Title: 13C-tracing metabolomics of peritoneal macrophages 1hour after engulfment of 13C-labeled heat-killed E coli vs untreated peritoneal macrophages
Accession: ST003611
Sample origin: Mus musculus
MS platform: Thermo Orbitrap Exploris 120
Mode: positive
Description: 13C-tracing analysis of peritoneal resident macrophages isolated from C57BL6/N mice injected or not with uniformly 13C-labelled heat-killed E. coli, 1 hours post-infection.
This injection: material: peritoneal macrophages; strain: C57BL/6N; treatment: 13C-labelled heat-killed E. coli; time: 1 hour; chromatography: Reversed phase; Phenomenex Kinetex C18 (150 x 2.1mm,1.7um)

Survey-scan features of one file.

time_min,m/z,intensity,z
3.25,623.453,4.0e5,2
3.25,554.463,3.3e5,1
3.25,559.418,2.4e5,1
3.25,628.408,2.1e5,2
3.25,385.178,2.9e5,-
3.25,453.166,8.0e4,-
3.26,110.522,9.1e4,-
3.26,601.440,5.4e5,2
3.26,606.396,2.3e5,2
3.26,129.122,6.3e4,-
3.27,124.087,1.1e6,1
3.27,97.076,9.2e5,-
3.27,603.918,6.6e5,2
3.27,112.087,4.9e5,-
3.27,153.113,4.2e5,-
3.27,163.098,3.6e5,1
3.27,515.393,3.2e5,1
3.27,151.098,2.5e5,-
3.27,165.113,2.5e5,-
3.27,510.437,2.2e5,1
3.27,149.082,1.7e5,-
3.27,170.093,6.1e4,-
3.27,110.071,9.4e5,1
3.27,101.071,6.8e5,-
3.27,200.093,6.2e4,-
3.28,111.522,7.4e4,-
3.28,581.904,6.7e5,2
3.28,471.366,3.8e5,1
3.28,584.382,2.8e5,2
3.28,466.410,1.9e5,1
3.28,179.129,1.4e5,-
3.28,178.109,1.2e5,-
3.28,177.113,1.1e5,-
3.28,150.103,1.1e5,-
3.28,175.098,1.0e5,-
3.28,206.140,1.0e5,-
3.28,202.109,8.8e4,-
3.28,750.586,6.5e4,1
3.29,99.056,1.1e6,1
3.29,113.071,9.1e5,-
3.29,111.092,7.4e5,-
3.29,579.427,5.1e5,2
3.29,74.060,2.7e5,-
3.29,140.082,2.7e5,-
3.29,136.087,2.4e5,-
3.29,70.065,1.8e5,-
3.29,125.107,1.4e5,-
3.29,107.061,1.1e5,-
3.29,125.071,8.8e4,-
3.29,119.082,8.5e4,-
3.29,84.064,8.4e4,-
3.29,85.040,6.8e4,-
3.29,127.106,6.0e4,-
3.29,422.384,1.5e5,1
3.29,427.339,3.1e5,1
3.30,140.118,2.1e5,-
3.30,559.891,8.8e5,2
3.30,557.413,5.2e5,2
3.30,562.369,3.1e5,2
3.31,90.977,1.2e6,-
3.31,82.048,1.0e5,-
3.31,378.358,8.2e4,-
3.31,111.522,6.6e4,-
3.32,202.078,1.2e6,-
3.32,383.313,2.7e5,1
3.32,537.878,6.7e5,2
3.32,535.400,4.7e5,2
3.32,540.356,2.9e5,2
3.33,87.092,1.2e6,-
3.33,126.103,9.0e5,-
3.33,97.076,8.4e5,-
3.33,111.092,6.4e5,-
3.33,112.087,6.1e5,-
3.33,99.092,3.2e5,-
3.33,113.108,2.7e5,-
3.33,101.108,1.3e5,-
3.33,114.103,1.3e5,-
3.33,109.076,1.1e5,-
3.33,115.087,9.8e4,-
3.33,96.068,8.5e4,-
3.33,137.082,7.9e4,-
3.33,142.134,7.9e4,-
3.33,124.087,1.1e6,-
3.33,128.118,1.1e6,-
3.33,110.071,1.1e6,-
3.33,99.056,8.1e5,-
3.33,101.071,6.5e5,-
3.33,539.402,5.4e5,-
3.33,122.071,3.3e5,-
3.33,138.103,2.3e5,-
3.33,123.079,2.2e5,-
3.33,129.066,1.8e5,-
3.33,115.050,1.6e5,-
3.33,152.118,1.5e5,-
3.33,95.061,1.4e5,-
3.33,98.072,1.3e5,-
3.33,103.087,1.2e5,-
3.33,76.039,1.1e5,-
3.33,142.098,9.4e4,-
3.33,138.066,8.3e4,-
3.33,134.071,5.9e4,-
3.34,515.865,6.2e5,2
3.34,513.387,3.8e5,2
3.34,518.342,2.4e5,2
3.34,537.368,8.1e4,-
3.35,169.145,1.5e5,-
3.35,179.129,1.4e5,-
3.35,181.145,1.2e5,-
3.35,206.140,8.6e4,-
3.35,166.134,7.3e4,-
3.36,532.440,1.2e6,1
3.36,83.061,1.0e6,-
3.36,491.374,3.0e5,2
3.36,496.330,2.4e5,2
3.37,515.413,1.1e6,1
3.37,553.369,5.2e5,1
3.37,493.852,4.6e5,2
3.37,560.471,2.1e5,1
3.37,111.522,6.5e4,-
3.37,540.405,6.4e4,-
3.37,124.087,1.2e6,-
3.37,87.092,1.1e6,-
3.37,99.056,9.9e5,-
3.37,128.118,8.7e5,-
3.37,97.076,8.0e5,-
3.37,126.103,7.4e5,-
3.37,110.071,6.7e5,-
3.37,113.071,5.8e5,-
3.37,112.087,5.0e5,-
3.37,111.092,5.0e5,-
3.37,101.071,4.8e5,-
3.37,101.035,3.2e5,-
3.37,99.092,2.5e5,-
3.37,138.103,2.0e5,-
3.38,471.839,3.1e5,2
3.38,474.316,1.7e5,2
3.38,469.361,1.6e5,2
3.39,284.295,7.9e5,1
3.40,110.522,1.3e5,-
3.40,452.303,1.0e5,2
3.40,876.662,6.2e4,-
3.41,449.825,1.4e5,2
3.41,154.134,1.0e5,-
3.42,110.071,1.2e6,-
3.42,126.103,1.1e6,-
3.42,112.087,5.9e5,-
3.42,153.113,5.8e5,-
3.42,122.071,4.0e5,-
3.42,151.098,3.3e5,-
3.42,138.103,3.0e5,-
3.42,310.310,2.0e5,1
3.42,86.080,1.8e5,-
3.42,529.408,7.5e4,1
3.42,101.035,5.0e5,-
3.42,115.050,1.7e5,-
3.42,114.103,1.7e5,-
3.44,111.092,9.0e5,-
3.44,113.108,3.2e5,-
3.44,124.087,1.3e6,-
3.44,99.056,1.2e6,-
3.44,97.076,1.1e6,-
3.44,101.071,8.0e5,-
3.44,113.071,7.9e5,-
3.44,99.092,4.2e5,-
3.44,140.082,2.8e5,-
3.44,123.079,2.7e5,-
3.44,136.087,2.6e5,-
3.44,70.065,2.6e5,-
3.44,74.060,2.3e5,-
3.44,131.082,2.3e5,-
3.44,149.082,2.1e5,-
3.44,129.066,2.1e5,-
3.44,95.061,2.0e5,-
3.44,101.108,1.9e5,-
3.44,72.081,1.5e5,-
3.44,109.076,1.4e5,-
3.44,142.098,1.1e5,-
3.44,142.134,1.1e5,-
3.44,115.087,1.0e5,-
3.44,96.056,7.5e4,-
3.44,763.603,7.2e4,-
3.45,163.098,3.8e5,-
3.45,167.129,2.7e5,-
3.45,165.113,2.7e5,-
3.45,155.129,2.3e5,-
3.45,179.093,1.7e5,-
3.45,161.082,1.6e5,-
3.45,192.124,1.5e5,-
3.45,194.140,1.3e5,-
3.45,177.113,1.1e5,-
3.45,190.109,1.1e5,-
3.45,110.522,1.1e5,-
3.45,180.124,1.0e5,-
3.45,176.106,6.5e4,-
3.47,85.076,1.3e6,-
3.47,178.109,1.4e5,-
3.47,200.093,6.8e4,-
3.48,99.056,1.1e6,-
3.48,124.087,1.0e6,-
3.48,165.113,3.3e5,-
